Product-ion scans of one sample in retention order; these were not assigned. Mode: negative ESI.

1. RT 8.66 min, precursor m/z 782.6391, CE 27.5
Intermediate (5-20%): 78.9594 | Dominant (>20%): 168.0443	722.6179

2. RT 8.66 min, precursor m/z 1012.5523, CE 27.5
Intermediate (5-20%): 95.8886	144.0247	181.0904	184.8956	291.0159 | Dominant (>20%): 91.9777	112.9872

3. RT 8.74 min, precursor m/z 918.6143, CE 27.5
Minor (<5%): 91.9719 | Intermediate (5-20%): 91.9772	722.6208 | Dominant (>20%): 112.9872

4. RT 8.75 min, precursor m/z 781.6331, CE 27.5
Minor (<5%): 58.9218	448.4559 | Intermediate (5-20%): 78.9594	265.9500	271.0724	318.1815	579.1265 | Dominant (>20%): 91.9773	168.0439	721.6119

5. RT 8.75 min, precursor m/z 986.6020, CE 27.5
Minor (<5%): 220.1789	522.5814	583.0071	764.0657 | Intermediate (5-20%): 91.9773	180.9743	523.2983	648.4913 | Dominant (>20%): 112.9871

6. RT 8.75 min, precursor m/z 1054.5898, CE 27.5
Intermediate (5-20%): 180.9744	248.9617	311.0191	1033.5753 | Dominant (>20%): 91.9737	112.9871

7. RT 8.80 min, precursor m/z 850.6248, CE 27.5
Minor (<5%): 527.0160	618.6852 | Intermediate (5-20%): 91.9739	168.0441	224.0688	229.1973	480.3077	790.5509 | Dominant (>20%): 112.9872	255.2333	283.2437	327.2336

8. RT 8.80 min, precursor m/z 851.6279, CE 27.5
Intermediate (5-20%): 77.9525	168.0441	238.2407	293.7078	522.8721 | Dominant (>20%): 91.9759	112.9868	255.2332	256.2370	283.2436	284.2461	327.2340	328.2364

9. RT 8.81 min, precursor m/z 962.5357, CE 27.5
Minor (<5%): 180.9742 | Dominant (>20%): 91.9746	112.9872

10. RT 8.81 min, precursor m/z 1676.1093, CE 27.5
Dominant (>20%): 200.7286	232.2850	255.2338	266.7158	293.4944	294.7956	303.2330	378.3398	381.9394	766.5300	1283.0757	1355.6119	1531.5676

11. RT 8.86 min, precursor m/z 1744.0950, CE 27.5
Dominant (>20%): 178.2198	185.1197	345.7592	356.6613	477.3252	498.8003	684.5126	736.7003	865.4688	1516.2722

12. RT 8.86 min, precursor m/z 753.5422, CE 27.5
Intermediate (5-20%): 69.0550	78.9593	91.9712	211.2183	328.9202	395.2197	587.3887	618.0604 | Dominant (>20%): 91.9773	152.9972	241.2178	288.2929	377.2102	666.5100

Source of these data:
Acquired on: Thermo Q Exactive Orbitrap
This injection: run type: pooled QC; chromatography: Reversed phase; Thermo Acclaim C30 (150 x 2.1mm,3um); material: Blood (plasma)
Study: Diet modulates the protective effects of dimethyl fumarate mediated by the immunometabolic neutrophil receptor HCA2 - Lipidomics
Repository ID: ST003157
